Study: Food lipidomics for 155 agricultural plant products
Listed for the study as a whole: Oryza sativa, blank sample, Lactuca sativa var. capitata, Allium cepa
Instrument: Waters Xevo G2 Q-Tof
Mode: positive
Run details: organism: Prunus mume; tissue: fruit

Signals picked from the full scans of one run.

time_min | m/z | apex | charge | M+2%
8.05 | 836.7666 | 3.8e2 | - | -
8.05 | 714.6606 | 3.7e2 | - | -
8.05 | 604.6024 | 7.1e2 | - | -
8.05 | 784.7205 | 5.2e2 | - | -
8.06 | 391.2835 | 1.3e3 | - | -
8.06 | 924.7732 | 9.5e2 | - | -
8.06 | 410.3844 | 8.7e2 | - | -
8.06 | 1012.8437 | 7.3e2 | - | -
8.06 | 853.7925 | 5.1e2 | - | -
8.06 | 724.6973 | 4.9e2 | - | -
8.06 | 795.7155 | 4.0e2 | - | -
8.06 | 826.6871 | 3.5e2 | - | -
8.06 | 859.7703 | 3.3e2 | - | -
8.07 | 147.9325 | 1.1e3 | - | -
8.07 | 810.7467 | 5.2e2 | - | -
8.07 | 902.7105 | 3.8e2 | - | -
8.07 | 926.7768 | 3.4e2 | - | -
8.07 | 852.8008 | 3.4e2 | - | -
8.07 | 114.0921 | 3.4e2 | - | -
8.08 | 937.7650 | 1.4e3 | - | -
8.08 | 660.6141 | 1.4e3 | - | -
8.08 | 901.7288 | 9.5e2 | - | -
8.08 | 967.8088 | 6.2e2 | - | -
8.08 | 701.6608 | 5.3e2 | 1 | -
8.08 | 690.4970 | 4.5e2 | - | -
8.08 | 728.6542 | 4.5e2 | - | -
8.08 | 917.7083 | 4.3e2 | - | -
8.08 | 236.9973 | 4.2e2 | - | -
8.08 | 666.6132 | 3.9e2 | - | -
8.09 | 710.6519 | 6.6e2 | - | -
8.09 | 704.6320 | 4.3e2 | - | -
8.09 | 952.8021 | 4.2e2 | - | -
8.10 | 924.8120 | 1.2e3 | 1 | -
8.10 | 167.0329 | 6.1e2 | - | -
8.10 | 778.5256 | 6.0e2 | - | -
8.10 | 679.5939 | 5.6e2 | - | -
8.10 | 128.1068 | 4.9e2 | - | -
8.10 | 423.3638 | 3.8e2 | - | -
8.10 | 712.6726 | 3.7e2 | - | -
8.12 | 630.6093 | 1.1e3 | - | -
8.12 | 834.7508 | 7.8e2 | - | -
8.12 | 899.7693 | 7.0e2 | - | -
8.12 | 757.5481 | 4.0e2 | - | -
8.14 | 809.7290 | 1.1e3 | - | -
8.14 | 853.7060 | 9.5e2 | - | -
8.14 | 667.6138 | 6.6e2 | - | -
8.14 | 868.6719 | 6.1e2 | - | -
8.14 | 665.6194 | 5.9e2 | - | -
8.14 | 1070.3273 | 4.4e2 | - | -
8.15 | 772.5125 | 7.4e2 | - | -
8.15 | 902.7667 | 6.6e2 | - | -
8.15 | 710.6767 | 5.6e2 | - | -
8.15 | 835.7175 | 4.7e2 | - | -
8.15 | 934.7990 | 4.7e2 | - | -
8.15 | 125.1081 | 4.6e2 | - | -
8.15 | 183.1472 | 3.5e2 | - | -
8.16 | 808.7368 | 1.4e3 | 1 | -
8.16 | 884.7688 | 6.5e2 | - | -
8.16 | 690.5224 | 5.5e2 | - | -
8.16 | 687.6596 | 5.1e2 | - | -
8.16 | 796.7300 | 4.8e2 | - | -
8.16 | 156.1364 | 4.8e2 | - | -
8.17 | 921.7803 | 6.5e2 | - | -
8.17 | 978.8556 | 5.8e2 | - | -
8.17 | 871.5483 | 5.6e2 | - | -
8.17 | 1023.8921 | 5.5e2 | - | -
8.20 | 680.6994 | 1.1e3 | - | -
8.20 | 111.0914 | 9.6e2 | - | -
8.20 | 967.8313 | 8.5e2 | - | -
8.20 | 920.8126 | 5.6e2 | - | -
8.20 | 794.7264 | 3.7e2 | - | -
8.23 | 667.6003 | 1.1e3 | 1 | -
8.23 | 712.6476 | 9.0e2 | - | -
8.23 | 1002.8691 | 8.7e2 | - | -
8.23 | 977.8585 | 5.8e2 | - | -
8.23 | 774.6857 | 5.1e2 | - | -
8.23 | 778.5376 | 4.8e2 | - | -
8.23 | 869.6762 | 3.5e2 | - | -
8.24 | 886.7685 | 1.0e3 | - | -
8.24 | 943.8009 | 8.5e2 | - | -
8.24 | 707.6656 | 7.7e2 | - | -
8.24 | 635.6258 | 7.6e2 | - | -
8.24 | 706.6353 | 5.9e2 | - | -
8.24 | 923.7717 | 4.2e2 | - | -
8.24 | 1317.0023 | 3.7e2 | - | -
8.24 | 1150.8515 | 3.3e2 | - | -
8.26 | 391.2867 | 1.1e3 | 1 | -
8.26 | 903.7570 | 6.4e2 | - | -
8.26 | 171.1490 | 4.9e2 | - | -
8.26 | 427.3791 | 3.8e2 | - | -
8.26 | 871.5764 | 3.4e2 | - | -
8.28 | 939.8038 | 7.6e2 | - | -
8.28 | 926.8344 | 4.9e2 | - | -
8.28 | 754.6930 | 4.6e2 | - | -
8.31 | 744.6766 | 9.8e2 | - | -
8.31 | 710.4565 | 4.0e2 | - | -
8.34 | 786.6968 | 1.3e3 | - | -
8.34 | 782.7123 | 6.7e2 | - | -
8.34 | 778.7047 | 4.4e2 | - | -
8.34 | 151.1238 | 3.8e2 | - | -
